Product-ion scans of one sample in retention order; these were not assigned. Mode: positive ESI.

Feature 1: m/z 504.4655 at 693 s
132.9890 52
184.8838 67
219.1661 55
243.9343 71
252.8767 64
253.8753 65
283.3125 56
293.0428 51
301.2113 49
357.1431 52
388.8467 61
389.8338 47
421.9748 60
435.2673 47
447.3926 47
456.8510 60
465.9572 61
490.3975 48
499.3500 51
501.3398 91
501.5495 57
502.3438 69
502.4101 47
502.4503 63
502.4962 100

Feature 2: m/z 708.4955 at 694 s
226.9491 13
229.9712 6
307.1050 6
327.0738 6
384.1509 6
393.3862 6
430.9166 6
433.9227 6
439.2015 24
495.2649 100
496.2699 44
497.2668 6
551.3271 40
551.4932 7
552.3322 15
553.3342 13
570.5046 6
607.3867 21
608.3863 16
630.5057 7
645.3248 6
663.4547 67
663.7070 6
664.4528 42
665.4468 16
705.5121 6
705.6879 6
706.5508 10

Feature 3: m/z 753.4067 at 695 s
178.8218 6
216.9217 5
226.9547 13
227.9595 7
259.1315 8
280.1088 5
284.8186 6
314.8865 5
419.2561 7
430.9097 9
435.4125 6
447.9019 8
566.8766 6
596.8486 7
600.5156 6
615.3355 6
671.5591 5
684.6196 6
685.0259 6
685.4342 100
686.4363 42
686.5782 6
687.4444 12
703.5532 6
709.3782 15
711.3657 8
749.5475 7
753.4102 8

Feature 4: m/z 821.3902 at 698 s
48.0105 13
56.9131 10
121.0718 9
149.0912 11
156.1401 8
157.0856 10
158.9689 11
162.1179 12
163.1213 15
164.1235 9
164.1453 9
201.0924 11
226.9508 25
405.9321 9
447.8942 9
505.3997 8
644.6285 13
658.0586 8
673.6559 9
685.4387 100
686.4375 64
687.4413 22
688.4374 8
753.4006 9
776.0079 12
776.7788 9
818.5806 16
819.5749 9

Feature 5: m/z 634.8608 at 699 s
158.9630 44
212.1223 8
226.8727 9
226.9520 86
227.9541 10
245.0606 9
252.8706 8
254.8780 9
263.1516 10
278.2827 10
294.9383 24
362.9287 100
396.9349 8
429.8936 8
430.9132 59
432.3442 8
460.3454 8
489.3748 20
495.5627 9
500.3861 8
524.9993 10
548.0348 8
566.8846 22
585.5098 8
596.5709 9
600.4906 8
631.5802 9
632.5143 20

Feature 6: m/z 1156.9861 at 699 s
135.0857 6
158.9691 7
226.9538 17
293.9699 7
343.1068 6
362.9244 8
416.1967 6
459.8033 9
470.7938 6
479.1970 8
491.3802 9
494.5626 100
494.9730 8
495.5690 34
496.5757 9
498.3002 7
498.9056 8
499.8965 6
634.8788 6
664.4545 6
851.6721 6
892.6021 7
939.7140 6
1077.1136 6
1105.7843 7
1134.1827 6
1136.2415 6
1153.7787 6

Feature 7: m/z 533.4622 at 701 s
158.9645 18
159.9704 20
160.1115 16
203.1801 21
226.2554 19
226.9498 90
252.2585 20
252.8800 18
254.2142 21
256.2651 19
262.2482 27
264.2648 100
280.2629 19
282.2709 28
317.8029 20
397.1766 19
411.1808 24
435.3994 17
497.0079 17
498.4421 19
501.4875 17
517.5240 28
518.4957 41
519.5001 18
530.5270 17
531.3860 47
531.4531 20
531.5459 25

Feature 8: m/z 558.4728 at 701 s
165.0909 35
218.9214 46
219.0981 47
226.9542 100
258.2542 42
277.1750 39
282.2947 42
286.9044 34
325.0180 43
345.2856 45
349.9910 39
352.7939 37
354.8990 72
362.9229 40
363.0383 39
389.3267 34
472.4451 35
491.4774 35
492.4641 52
516.2033 34
524.3599 53
525.8755 43
526.3412 42
542.4657 36
549.4011 45
555.3484 43
555.5602 38
556.4755 78

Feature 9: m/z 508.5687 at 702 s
107.0901 14
156.9566 12
158.9577 11
185.8873 9
202.0725 11
208.2098 10
226.9507 14
236.2376 67
237.2412 24
264.2685 78
265.2724 20
266.2506 12
282.2824 10
283.3189 9
338.8401 11
371.1699 21
407.3279 10
441.3213 12
442.8697 10
453.7885 14
464.3856 9
474.4706 13
475.7907 10
492.4769 100
493.4776 24
504.2136 10
504.8439 9
506.5610 16

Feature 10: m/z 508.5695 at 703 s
93.0732 12
109.0994 11
151.1466 9
228.2238 9
230.9288 9
236.2356 31
240.2366 9
240.2674 10
252.2596 12
254.2423 16
254.2810 9
264.2659 100
265.2709 21
277.2611 12
282.2646 10
282.3080 9
284.2899 10
446.7734 9
447.1311 10
462.4657 11
474.4636 18
487.7999 9
492.4758 47
492.5545 9
493.4773 41
505.4074 13
505.8281 12
506.5087 11

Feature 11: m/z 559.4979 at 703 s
158.9727 83
183.0193 77
264.2635 51
265.2804 67
273.1504 84
284.9628 64
351.3513 51
352.8931 77
425.1529 65
487.9889 54
491.4431 64
493.4781 49
527.3004 65
540.0871 65
556.4677 100
556.7825 58
557.4525 55

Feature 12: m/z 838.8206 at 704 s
158.9652 23
175.1230 15
176.1292 10
226.9497 100
228.9582 11
251.1234 8
265.9683 11
285.2151 9
286.9589 8
306.1606 14
363.8088 9
380.9216 8
384.3203 8
430.9120 31
431.9129 10
465.2270 9
498.9051 15
534.4685 9
535.8268 9
566.8918 42
587.4432 8
634.8784 24
635.8874 9
702.8606 42
703.8715 12
723.5328 8
770.8577 10
771.8817 9

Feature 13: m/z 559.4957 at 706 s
140.1548 40
184.8877 48
216.9209 37
226.9486 100
247.1249 37
262.2521 59
270.9777 39
330.8321 41
352.9142 38
358.9435 43
397.9873 48
420.8883 38
441.8867 38
488.1966 37
491.4386 45
502.8791 35
514.3338 36
516.5193 43
517.0502 40
545.6251 38
552.7306 31
556.4080 44
556.4694 31
556.5743 43
556.8427 69
557.4718 48
557.9207 39

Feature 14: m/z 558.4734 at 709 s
158.9599 5
226.9524 6
241.0308 4
273.1250 5
288.2997 5
352.9194 5
353.3363 5
377.1716 5
429.8333 5
462.3991 5
487.0106 5
551.3171 4
555.3434 7
555.4626 4
555.9702 5
556.4707 100

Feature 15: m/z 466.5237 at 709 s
184.0634 58
216.9212 58
226.2563 64
226.9545 100
228.0502 58
242.2800 51
243.2860 91
246.9595 64
252.8747 65
260.7912 59
270.3036 54
301.0600 51
330.9810 54
336.1719 90
372.9124 61
397.3289 52
401.2344 52
405.2271 59
423.4529 65
455.5002 68
456.1078 54
463.3154 54
464.1340 64
464.3313 55
464.3914 58
464.5190 93
464.7431 56
465.0221 59

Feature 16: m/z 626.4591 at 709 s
134.1012 8
159.9182 9
226.9460 8
268.3014 6
284.8227 7
307.0884 6
309.1182 6
311.2929 18
340.3587 10
352.9099 6
358.3799 7
362.9123 7
364.9266 7
438.8258 6
525.0057 7
535.6024 6
536.5793 6
556.4707 22
557.4749 15
558.4865 100
558.8997 7
559.4831 43
560.4840 7
561.4906 9
592.3318 7
623.5085 7
623.5997 7
624.6445 12

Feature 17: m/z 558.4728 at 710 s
216.9239 6
226.9517 4
264.2641 4
530.1940 4
544.5126 10
556.4692 100

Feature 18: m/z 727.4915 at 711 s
158.9667 3
252.8728 3
661.4837 3
682.7783 3
685.4352 100
686.4377 42
687.4406 13
688.4436 7
727.4994 6

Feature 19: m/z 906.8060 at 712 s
158.9610 22
200.9533 9
226.9518 100
243.0892 12
294.9435 27
295.9388 10
362.9258 42
430.9084 45
446.9795 10
492.2497 10
498.8985 17
547.2849 11
566.8784 18
567.8967 12
575.2584 13
634.8729 13
637.2852 10
702.8662 31
704.8575 10
770.8469 25
772.8597 11
813.2628 11
838.8557 10
842.5773 12
885.5517 15
902.6469 10
903.5726 20
904.5618 14

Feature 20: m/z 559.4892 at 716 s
216.9312 24
217.0825 27
217.1235 22
220.8730 20
226.9521 26
230.9326 26
264.2708 23
280.9095 27
281.2866 21
282.2923 28
352.8965 32
362.9305 30
425.0353 26
430.8407 22
448.4002 23
451.3891 22
452.4173 24
489.8257 28
509.3588 23
544.5034 35
552.5328 21
553.1740 22
556.3336 31
556.4775 100
556.8453 22
557.0614 29
557.4650 65
557.5876 23

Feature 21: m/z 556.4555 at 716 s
158.9708 44
185.8852 38
216.9183 50
226.9529 100
254.2501 35
255.2858 71
311.2903 48
352.8990 67
354.8964 42
399.3389 37
420.8848 44
451.3426 45
464.5119 36
493.5505 50
508.5427 25
509.5631 29
510.7523 48
515.2241 37
524.3521 50
552.8135 49
553.3842 78
553.4455 36
553.6041 73
554.3776 44
554.4292 39
554.5456 52
554.6073 53

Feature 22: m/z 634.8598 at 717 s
90.9771 7
158.9637 67
160.9644 7
226.9509 100
290.2426 8
294.9413 21
323.1485 8
362.7397 7
362.9274 94
363.9317 18
364.9422 7
430.9155 73
456.8858 8
495.5746 7
496.9653 7
498.6972 7
498.8994 50
502.9063 7
534.5800 9
561.2027 7
566.8799 9
599.4058 8
620.6308 7
622.3923 9
631.5372 12
632.4412 15
632.5446 9
634.8656 9

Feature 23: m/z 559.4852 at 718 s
158.9531 36
158.9707 45
203.9020 41
222.9810 43
226.9532 96
236.2558 45
252.2742 45
264.2651 100
265.2650 37
285.9388 41
303.2429 38
305.1626 56
306.1752 49
362.9249 44
376.9047 48
425.8849 36
433.1239 48
433.6999 38
502.9286 43
526.8815 41
538.4617 38
540.5189 37
544.5157 91
556.4723 67
557.1598 47
557.3619 39
557.4676 67
557.4989 96

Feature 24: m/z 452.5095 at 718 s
184.8963 100
216.9328 78
218.9227 86
229.2599 90
242.2801 90
282.3189 80
284.2921 98
295.1117 82
314.9860 78
413.2674 78
449.8426 80
450.2856 88

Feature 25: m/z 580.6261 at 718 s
78.9921 41
106.9566 59
120.9317 37
149.0427 38
158.9632 50
226.9457 42
242.0794 37
242.9255 56
254.2860 67
282.3132 37
283.3130 58
298.3206 37
336.9897 43
352.8350 42
362.9397 44
457.5199 40
481.2953 50
492.5659 100
496.5572 47
511.3459 38
537.5312 54
547.3331 47
563.6052 38
576.8891 39
577.8599 47
578.3410 50
578.5108 46
578.6094 39

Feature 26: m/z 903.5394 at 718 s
103.8730 9
147.8835 8
158.9704 10
226.9516 100
227.9548 8
241.1821 9
289.9002 8
353.1902 8
362.9274 32
422.8755 13
430.9149 17
464.8931 8
487.2487 10
498.8965 17
504.2417 11
512.3636 8
566.8835 23
574.5157 10
576.2617 13
577.3003 8
631.1170 11
634.8838 28
661.3129 23
662.3093 12
770.8566 28
863.7874 9
901.6317 10
903.5500 22

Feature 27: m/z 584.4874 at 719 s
75.0827 55
158.9608 94
177.0564 58
208.0723 55
226.9546 91
242.9234 83
255.2250 56
255.2854 84
282.3165 55
284.2884 62
305.1761 57
314.9962 52
339.3464 53
362.9264 64
363.9268 58
379.9203 80
430.9391 58
433.9481 62
447.9142 90
481.3035 59
532.4647 63
553.3791 52
555.3332 53
570.5100 56
580.6472 65
581.6403 100
582.3859 52
582.6261 71

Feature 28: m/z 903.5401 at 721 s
158.9662 18
216.9148 10
226.9518 100
227.9534 11
228.9673 10
261.1217 14
294.9368 18
327.0919 11
362.9235 40
420.8839 15
430.9115 20
447.8978 11
472.9041 10
498.9036 21
511.8086 11
566.8838 14
575.2619 22
634.8775 43
635.8790 21
661.2986 16
662.2956 18
702.6354 12
702.8599 26
721.4625 10
770.8560 34
838.5217 13
863.8558 10
900.5590 10

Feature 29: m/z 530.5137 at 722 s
65.0706 4
158.9638 7
162.0897 5
200.1194 5
226.9511 100
228.9560 4
235.1186 4
259.9170 5
294.9401 6
310.2767 4
330.2382 4
334.9132 7
341.2993 4
362.9284 16
420.8714 4
430.9119 12
434.3374 4
463.1899 5
465.2182 5
481.0803 5
496.3077 4
512.4825 8
514.4188 6
526.8346 7
527.7990 6
528.4759 9
528.5592 12

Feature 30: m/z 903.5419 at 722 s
107.9963 9
156.9866 7
158.9636 12
189.1224 8
226.9511 100
228.9538 8
362.9236 21
422.1422 9
430.9233 18
473.2285 12
498.8948 11
515.2272 12
516.2532 10
517.2632 10
520.2450 14
521.2561 7
566.8795 7
566.9122 11
575.2623 15
634.8782 22
661.2969 14
663.3159 10
702.8716 10
770.8463 21
841.8964 8
855.6212 7
900.1227 8
900.7473 8

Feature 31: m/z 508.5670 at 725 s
89.8831 49
135.0051 53
226.9509 70
240.2762 59
243.1179 50
254.2852 46
256.2706 50
257.2675 49
264.2689 45
268.2980 52
278.2934 45
284.2944 100
285.3031 49
314.3435 54
340.3521 64
371.1667 57
405.4072 51
446.1271 50
460.2273 59
464.5149 97
492.5427 53
504.6933 49
505.4313 58
505.5194 72
505.5745 66
506.4968 65
506.5282 70
506.5675 47

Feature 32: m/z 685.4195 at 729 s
104.8469 36
146.1195 47
226.9489 100
287.7253 44
305.2425 47
310.9228 37
319.2213 43
344.9499 46
362.9228 37
447.9533 41
546.4626 37
558.4673 39
558.5056 70
619.4512 37
620.5167 36
682.6431 33
682.9971 43
683.5659 40
683.7047 35

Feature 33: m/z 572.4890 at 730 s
160.9745 65
200.9513 46
203.1836 53
228.9466 51
231.0989 49
232.8966 51
232.9755 49
254.2944 63
271.3220 65
305.1729 44
337.2308 46
348.2552 52
439.1550 51
513.5716 48
522.0772 44
530.5136 39
531.5208 77
534.4879 44
537.4322 47
554.8788 66
555.4979 48
563.1469 46
564.8390 47
569.3584 38
570.4736 100
570.5694 48
570.8553 60

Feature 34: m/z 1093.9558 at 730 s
158.9642 5
159.0861 4
216.9270 4
226.9549 6
321.1587 4
362.9320 5
420.8844 5
422.1349 5
430.9176 12
431.0594 5
480.9329 5
498.9094 4
510.1539 5
532.8878 5
545.5092 4
558.4849 100
559.4887 36
560.4821 9
560.6228 4
561.5107 4
572.5471 5
573.5190 6
918.7008 4
1054.6925 6
1089.7269 4
1090.7003 5
1090.7792 4
1091.9824 4

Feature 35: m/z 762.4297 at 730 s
158.9626 36
226.9499 100
226.9963 6
227.9561 10
228.9546 13
235.1344 9
269.1430 6
297.2387 6
321.1801 8
362.9244 6
367.2798 7
378.7074 7
497.2936 6
508.5943 6
523.5992 11
547.3423 6
556.8561 6
558.4832 6
626.5203 7
631.5220 6
660.7676 6
666.4177 7
693.5050 6
693.8301 6
694.8555 7
701.5134 6
727.4927 8
759.6271 6

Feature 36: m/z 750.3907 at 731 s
158.9662 6
162.9171 3
212.1228 3
226.9517 3
236.1609 4
270.9908 4
301.0873 3
362.9300 3
498.8925 3
523.6015 3
559.5721 3
573.5139 3
632.4323 4
650.5644 3
653.3254 8
693.3486 10
696.3536 5
709.3787 100
710.3837 49
711.3812 51
712.3837 28
713.3934 6
728.7791 3
746.8455 6
747.8492 4
748.5900 4
748.8451 3
750.3977 6

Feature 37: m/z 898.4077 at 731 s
122.9382 12
147.0906 10
158.9632 39
216.9252 12
226.9512 100
242.9253 10
321.2513 9
335.1906 9
362.9278 78
365.2152 11
420.8822 10
430.9139 10
462.2445 10
476.2433 10
495.2671 10
496.5613 9
504.2458 10
515.2461 14
515.3048 10
531.2501 9
551.1950 9
590.2742 10
591.2676 19
668.7829 14
852.4875 11
883.5506 11
895.8528 9
896.8471 13

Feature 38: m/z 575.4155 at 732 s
200.9480 10
211.9340 10
226.9530 39
246.2211 15
284.9058 10
302.8818 10
336.9413 13
351.1780 11
369.8811 12
447.9017 17
463.2950 16
464.3046 10
470.9624 13
479.5273 10
492.5524 21
511.0207 10
530.5294 13
531.5257 24
540.3232 13
540.3556 12
569.7583 10
572.5041 100
572.5742 12
573.1078 10
573.4036 21
573.5040 89
573.5764 16
573.8322 12

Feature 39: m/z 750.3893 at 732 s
158.9630 3
226.9565 4
494.5674 4
653.3152 5
685.4045 3
693.3497 12
694.3375 5
709.3795 100
709.5686 4
710.3839 57
711.3812 85
712.3813 26
713.3857 5
714.3878 3
746.8537 4
747.8511 4
748.4558 3

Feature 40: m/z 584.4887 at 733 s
93.0674 28
226.9518 51
242.9280 32
254.2888 27
255.2944 25
285.2920 27
298.3060 25
310.9140 32
352.3966 29
400.9061 25
447.8983 39
449.1703 25
480.5431 28
490.8817 25
492.5531 29
493.5546 35
494.5752 27
518.4835 29
519.5321 27
538.3031 26
554.2352 28
554.9898 25
567.9921 38
574.7382 36
580.6511 28
581.6469 32
582.3973 50
582.6211 100

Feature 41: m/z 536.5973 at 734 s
126.9804 9
159.9479 9
193.2280 8
205.8786 8
214.9697 9
250.2454 10
251.2654 8
256.2555 9
257.2763 10
262.2538 100
263.2575 16
264.2654 9
265.2706 9
265.9518 10
280.2718 10
318.7938 8
352.3256 9
361.9316 10
450.3057 9
488.5078 12
489.5025 9
500.4799 13
506.8895 9
518.4907 72
519.4932 35
520.4992 17
533.8193 9
534.8177 9

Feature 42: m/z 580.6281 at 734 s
107.9693 29
110.1079 28
226.9441 66
234.1459 35
254.2882 100
255.2868 41
259.2754 29
259.9296 34
263.2646 32
264.8688 29
264.9239 38
276.2512 33
281.3057 34
282.3156 94
298.3060 38
378.9043 31
380.9290 30
389.8451 28
444.2654 39
447.8173 32
480.5344 30
518.5028 57
538.5201 42
561.5417 34
577.0930 36
578.3416 29
578.4323 51
578.6121 32

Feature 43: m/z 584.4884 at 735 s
158.9604 26
226.9501 71
254.2822 30
255.2884 26
262.2502 27
282.3117 31
294.9310 30
310.9135 28
311.9272 34
316.3113 31
336.9268 29
345.3744 35
362.9382 49
379.9226 32
454.9808 30
465.5145 26
492.5371 29
518.5103 39
537.5368 31
547.4902 45
548.3194 30
554.3574 28
578.6991 26
581.4885 36
581.6445 100
582.3997 51
582.6123 69
582.9006 51

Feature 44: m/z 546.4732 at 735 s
118.1158 27
175.9536 30
207.1400 37
217.2021 26
226.9558 24
237.1494 26
242.9373 24
256.2750 22
256.9605 30
263.2555 28
278.2802 100
280.2720 28
287.1375 26
409.1457 31
489.8376 28
500.4577 24
501.8256 24
527.4830 22
532.5075 19
539.7637 22
540.0244 22
543.3961 23
543.5017 29
544.4160 26
544.5087 42
544.5460 34
544.6995 25
544.7738 22

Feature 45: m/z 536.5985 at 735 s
94.0609 12
166.9657 10
169.9623 9
226.9478 11
237.2353 9
245.2212 9
250.2446 9
251.2529 9
254.2843 20
262.2510 100
263.2561 13
264.2507 9
280.2659 12
282.3115 9
284.3182 9
285.3461 11
342.8748 10
350.3039 10
397.1255 12
411.6900 10
482.5219 9
500.4699 12
500.4792 12
502.4795 9
518.4080 9
518.4930 52
519.4966 29
520.4999 12

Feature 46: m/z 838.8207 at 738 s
125.1659 8
146.1192 8
158.9637 14
162.9422 10
226.9498 100
227.9568 8
260.9288 10
263.1269 8
294.9431 10
305.1724 9
309.1979 7
323.1407 7
362.9270 19
401.0580 7
430.9149 42
431.9557 7
442.4470 7
498.8990 17
510.5306 7
547.4810 7
564.2294 11
566.8873 32
634.8751 17
638.9349 7
669.3224 8
702.8733 26
703.8711 10
797.6369 7

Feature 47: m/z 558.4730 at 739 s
115.0536 59
120.9250 53
129.0455 75
142.9678 59
172.1202 66
206.1416 62
216.9149 57
216.9823 62
226.9411 74
262.2457 51
282.3117 75
296.3296 62
307.3110 54
311.2944 59
348.3400 60
354.9048 62
400.0742 62
430.9099 54
487.4138 56
488.4424 56
515.3901 60
526.4877 57
541.4531 65
544.5057 97
555.3516 66
555.4125 68
555.5554 59
556.4591 100

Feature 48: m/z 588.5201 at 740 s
158.9579 35
226.9496 46
249.2317 44
263.2423 34
264.2568 42
282.3184 42
283.1182 34
294.9265 34
320.9442 34
342.8124 39
385.1129 50
386.8490 36
387.1975 40
389.2210 39
439.8761 39
445.5085 41
481.3774 37
502.8741 33
504.3972 42
508.5270 33
540.4995 37
544.5465 34
570.5009 35
571.5226 35
574.5548 53
585.4993 100
586.3680 41
586.5110 100

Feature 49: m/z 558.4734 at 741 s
108.0791 61
161.1333 56
216.9236 57
226.9524 92
230.9215 51
243.9436 72
262.2583 61
280.2606 54
284.9228 49
321.2937 64
352.8941 54
368.2220 74
377.9402 64
394.8721 56
403.0095 76
416.4692 51
420.7735 58
420.8862 53
456.3746 60
493.8810 78
510.5801 76
511.3675 56
526.5151 58
537.1452 51
544.5137 100
555.3749 50
555.8535 57
556.4731 100

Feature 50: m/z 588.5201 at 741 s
136.1102 20
158.9603 21
200.9571 26
226.9539 51
252.8741 23
262.2503 39
263.2552 25
264.2767 21
283.3225 24
346.3517 23
352.3634 20
352.9016 25
365.1957 27
366.8979 22
388.8500 23
416.2418 24
456.8424 42
474.9622 25
476.7466 20
514.4055 22
521.4034 25
539.5651 21
543.3906 21
584.4923 26
585.5020 100
585.8475 20
586.5117 52
586.8500 20

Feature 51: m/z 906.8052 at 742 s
90.9769 7
158.9617 24
226.9513 100
227.9563 10
314.1839 9
319.2277 7
362.9303 16
422.9645 9
430.9165 33
434.0512 7
452.4830 9
453.5343 8
480.2293 8
498.8987 19
521.2645 9
566.8900 24
567.4471 7
567.9003 9
592.2513 9
592.8242 8
634.8752 37
635.8763 12
702.8633 26
747.7101 7
770.8423 35
805.8563 8
903.5554 14
904.5711 11

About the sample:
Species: Cyanobacteria
Instrument: maXis
Preparation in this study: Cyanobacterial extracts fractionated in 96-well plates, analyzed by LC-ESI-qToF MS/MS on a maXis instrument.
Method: LC-ESI-qToF MS/MS, maXis
Title: Cyanobacteria
Repository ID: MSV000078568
